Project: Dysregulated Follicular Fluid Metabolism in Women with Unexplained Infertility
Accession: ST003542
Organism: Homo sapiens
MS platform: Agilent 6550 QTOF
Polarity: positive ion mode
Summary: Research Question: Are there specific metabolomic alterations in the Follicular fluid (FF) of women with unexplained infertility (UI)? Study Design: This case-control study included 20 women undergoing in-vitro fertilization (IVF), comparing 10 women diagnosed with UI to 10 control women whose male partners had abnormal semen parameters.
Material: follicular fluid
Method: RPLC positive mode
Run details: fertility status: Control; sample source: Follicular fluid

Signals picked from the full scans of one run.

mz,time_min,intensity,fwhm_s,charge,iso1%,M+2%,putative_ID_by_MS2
564.4301,10.65,5.0e4,33,-,-,-,
430.3726,10.65,4.4e4,24,-,-,-,
431.3811,10.65,3.8e4,21,1,28,-,
697.5165,10.65,3.5e4,18,-,-,-,
520.5016,10.65,3.4e4,18,-,-,-,
544.4518,10.65,3.3e4,21,1,38,-,
675.5371,10.71,8.1e5,22,1,43,10,C37H75N2O6P [M+H]+
723.5323,10.71,5.9e4,22,-,-,-,
568.4205,10.71,4.4e4,16,1,50,-,
538.5253,10.71,4.3e4,24,-,-,-,
521.5307,10.71,3.7e4,18,1,38,-,
774.5533,10.71,2.9e4,25,1,48,-,
549.4046,10.71,2.1e4,18,1,40,-,
523.5510,10.75,5.8e6,22,1,38,7,
540.5294,10.75,2.9e6,19,1,35,6,
701.5522,10.75,1.6e6,22,1,42,-,SM 34:2;O2; C39H77N2O6P [M+H]+
537.5285,10.75,8.8e4,25,-,-,-,
572.4809,10.75,3.5e4,16,1,40,-,
798.5547,10.75,2.3e4,22,1,49,-,
184.0710,10.80,2.3e5,19,1,6,-,
689.5517,10.80,2.1e5,18,1,37,9,
725.5458,10.80,6.8e4,18,1,48,-,
727.5634,10.80,4.0e4,18,1,43,-,
581.5536,10.80,3.2e4,18,-,-,-,
703.5676,10.85,2.9e6,18,1,40,10,
663.4464,10.85,2.0e5,15,1,41,9,
595.5335,10.85,8.7e4,12,-,-,-,
730.5298,10.85,8.4e4,18,1,40,-,PC 32:2; C40H76NO8P [M+H]+
754.5297,10.85,4.6e4,18,1,45,-,
740.5137,10.85,4.3e4,18,1,47,-,
764.5136,10.85,3.7e4,15,1,49,-,
640.5893,10.85,3.1e4,12,1,40,10,
607.3826,10.85,2.2e4,12,-,-,-,
629.5025,10.85,2.2e4,12,1,45,-,
716.5141,10.85,2.2e4,18,1,49,-,
708.5045,10.91,3.3e5,15,1,45,9,
568.5595,10.91,1.5e5,17,1,33,6,
756.5454,10.91,1.4e5,20,1,41,-,PC 34:3; C42H78NO8P [M+H]+
780.5447,10.91,1.1e5,20,1,43,-,
729.5815,10.91,1.0e5,20,1,54,-,SM 36:2;O2; C41H81N2O6P [M+H]+
724.5206,10.91,4.5e4,14,-,-,-,
732.5442,10.91,3.8e4,20,1,40,-,
804.5427,10.91,3.1e4,17,1,46,-,
742.5293,10.91,2.6e4,12,-,-,-,
758.5624,10.95,1.6e6,35,1,42,-,PC 34:2; C42H80NO8P [M+H]+
782.5621,10.95,1.5e6,27,1,45,29,
806.5616,10.95,3.8e5,27,1,48,-,
750.5346,10.95,4.0e4,17,-,-,-,
744.5467,10.95,3.2e4,21,1,47,-,C41H79NO8P+
766.5637,11.00,2.9e4,42,-,-,-,
808.5755,11.09,1.6e5,46,-,-,-,
752.5492,11.09,2.1e4,24,1,43,-,
810.5936,11.78,6.7e5,42,1,52,-,C44H86NNaO8P+
834.5914,11.78,7.6e4,42,1,50,-,C48H85NO8P+
786.5939,11.87,1.8e6,33,1,46,-,PC 36:2; C44H84NO8P [M+H]+
760.5774,11.87,4.9e5,52,1,41,23,
836.6073,11.87,1.3e5,33,1,45,-,
731.5974,11.87,4.4e4,42,1,43,16,SM 36:1;O2; C41H83N2O6P [M+H]+
734.5609,11.87,3.1e4,42,1,42,11,
744.5806,11.87,2.8e4,42,1,43,-,
812.6088,11.92,6.8e5,33,1,48,-,PC 38:3; C46H86NO8P [M+H]+
369.3468,11.92,1.6e5,18,1,26,3,
874.7759,11.92,1.1e5,18,1,56,-,
796.6125,11.92,1.0e5,30,1,45,27,
838.6223,11.92,1.0e5,28,1,47,20,
900.7911,11.92,7.3e4,18,1,57,-,
746.5979,11.92,4.0e4,30,1,40,19,
757.6127,11.92,4.0e4,33,-,-,-,
872.7598,11.92,3.9e4,15,1,56,-,
822.6279,11.92,3.4e4,28,1,48,-,
770.5957,11.92,3.1e4,41,-,-,-,
898.7745,11.92,2.5e4,18,1,55,-,
902.8072,11.99,1.6e5,18,1,56,-,
904.8214,11.99,1.2e5,18,1,47,15,
876.7906,11.99,9.8e4,13,1,48,-,
928.8208,11.99,3.9e4,18,1,55,-,
772.6117,11.99,3.5e4,28,-,-,-,C44H87NO7P+
926.8052,11.99,2.5e4,23,1,58,-,
824.6436,12.03,6.9e4,34,1,50,-,PC O-40:4; C48H90NO7P [M+H]+
930.8357,12.03,3.0e4,18,1,55,24,
759.6298,12.09,3.5e5,41,1,58,15,SM 38:1;O2; C43H87N2O6P [M+H]+
850.6588,12.09,6.7e4,28,1,48,-,PC O-42:5; C50H92NO7P [M+H]+
785.6460,12.17,7.8e5,40,-,-,-,SM 40:2;O2; C45H89N2O6P [M+H]+
811.6611,12.17,6.6e5,45,1,62,-,
876.6743,12.17,7.5e4,29,1,53,-,
523.5493,12.17,4.7e4,53,1,35,7,
878.6908,12.21,1.9e5,33,1,51,29,PC O-44:5; C52H96NO7P [M+H]+
773.6444,12.21,1.1e5,48,1,50,14,SM 39:1;O2; C44H89N2O6P [M+H]+
852.6742,12.21,8.7e4,33,1,48,-,PC O-42:4; C50H94NO7P [M+H]+
799.6610,12.28,2.6e5,46,1,52,-,SM 41:2;O2; C46H91N2O6P [M+H]+
904.7042,12.28,2.3e4,41,1,46,-,
813.6767,12.41,2.4e6,62,1,51,-,SM 42:2;O2; C47H93N2O6P [M+H]+
787.6609,12.41,1.5e6,62,1,47,13,
827.6896,12.58,4.3e4,65,1,64,-,
835.6572,12.72,8.0e4,79,1,54,-,C47H93N2NaO6P+
801.6773,12.76,5.4e5,67,1,50,12,
809.6413,12.82,5.9e4,98,-,-,-,
815.6918,12.89,2.2e6,63,1,47,13,SM 42:1;O2; C47H95N2O6P [M+H]+
829.7053,13.01,6.5e4,59,1,51,18,
823.6553,13.01,2.8e4,66,-,-,-,
837.6726,13.07,1.3e5,56,1,48,15,
315.2276,13.07,2.8e4,110,-,-,-,
682.3549,13.45,3.1e4,124,1,37,-,
460.2633,13.50,4.4e4,236,1,28,7,
804.5418,14.35,2.5e4,194,-,-,-,C46H79NO8P+
832.5732,14.49,3.0e4,186,-,-,-,C46H84NNaO8P+
794.5961,14.68,5.2e4,198,-,-,-,PC O-38:5; C46H84NO7P [M+H]+
780.5428,14.68,4.7e4,195,1,44,-,C42H80NNaO8P+
806.5608,14.76,1.8e5,198,1,47,-,
766.5648,14.81,2.8e4,209,-,-,-,PC O-36:5; C44H80NO7P [M+H]+
742.5652,14.81,2.1e4,206,1,47,-,PC O-34:3; C42H80NO7P [M+H]+
782.5623,14.89,6.3e5,206,1,48,-,
810.5931,14.89,5.1e5,198,1,50,-,C46H84NO8P [M+H]+
836.6060,14.89,5.5e4,190,-,-,-,
808.5759,14.96,2.2e5,194,1,42,-,
834.5908,14.96,6.8e4,190,1,50,-,
768.5804,14.96,4.8e4,198,1,44,-,PC O-36:4; C44H82NO7P [M+H]+
813.6108,15.01,9.5e4,190,-,-,-,
784.5768,15.14,5.1e5,198,1,43,-,
795.5997,15.14,2.5e4,196,-,-,-,
760.5765,15.27,4.9e5,198,1,36,-,PC 34:1; C42H82NO8P [M+H]+
814.6186,15.46,3.9e4,180,1,31,15,
758.5624,15.73,1.0e6,202,1,45,-,PC 34:2; C42H80NO8P [M+H]+
734.5601,15.78,2.4e4,198,-,-,-,
582.5857,16.24,5.4e4,201,1,37,-,
102.1261,16.24,2.6e4,191,-,-,-,
537.5288,16.30,1.1e5,211,1,35,-,
610.6167,16.30,4.7e4,198,1,42,9,
565.5595,16.37,7.6e4,214,1,36,7,
158.1512,16.56,3.0e4,40,1,10,-,
609.2737,16.64,2.5e5,40,1,33,6,
338.3369,16.64,8.9e4,28,1,21,3,
759.6237,16.69,9.5e4,24,-,-,-,
811.6576,16.69,8.5e4,22,1,60,-,
703.5673,16.77,2.6e5,24,1,37,10,
731.5966,16.77,3.0e4,24,1,46,14,
701.5503,16.84,3.5e4,24,1,43,-,SM 34:2;O2; C39H77N2O6P [M+H]+
496.3343,16.97,3.9e6,20,1,24,4,LPC 16:0; C24H50NO7P [M+H]+
524.3653,16.97,1.1e6,20,1,27,4,
520.3348,16.97,8.2e5,20,1,26,-,LPC 18:2; C26H50NO7P [M+H]+
522.3495,16.97,5.9e5,20,1,27,-,LPC 18:1; C26H52NO7P [M+H]+
544.3335,16.97,3.7e5,20,1,26,-,
546.3477,16.97,1.7e5,20,1,26,13,
518.3154,16.97,1.1e5,20,1,23,-,C24H50NNaO7P+
568.3323,16.97,5.7e4,20,1,30,-,C28H52NNaO7P+
494.3172,16.97,4.3e4,23,1,26,-,
104.1055,16.97,4.2e4,19,1,5,-,
510.3494,16.97,3.0e4,20,1,29,-,
570.3469,16.97,2.8e4,20,1,32,-,
482.3533,16.97,2.6e4,20,1,30,-,
480.3380,16.97,2.5e4,20,1,26,-,
542.3147,16.97,2.4e4,20,1,29,-,
508.3687,16.97,2.3e4,20,1,31,-,
468.3018,16.97,2.3e4,23,1,23,-,LPC 14:0; C22H46NO7P [M+H]+
702.2304,17.01,3.3e4,19,1,28,90,
585.2203,17.01,2.1e4,19,1,51,37,
179.0632,17.46,7.6e4,32,1,8,10,
177.0671,17.46,4.5e4,32,1,7,-,
119.0263,17.46,2.3e4,35,1,4,55,
198.9982,17.56,2.8e4,45,-,-,-,
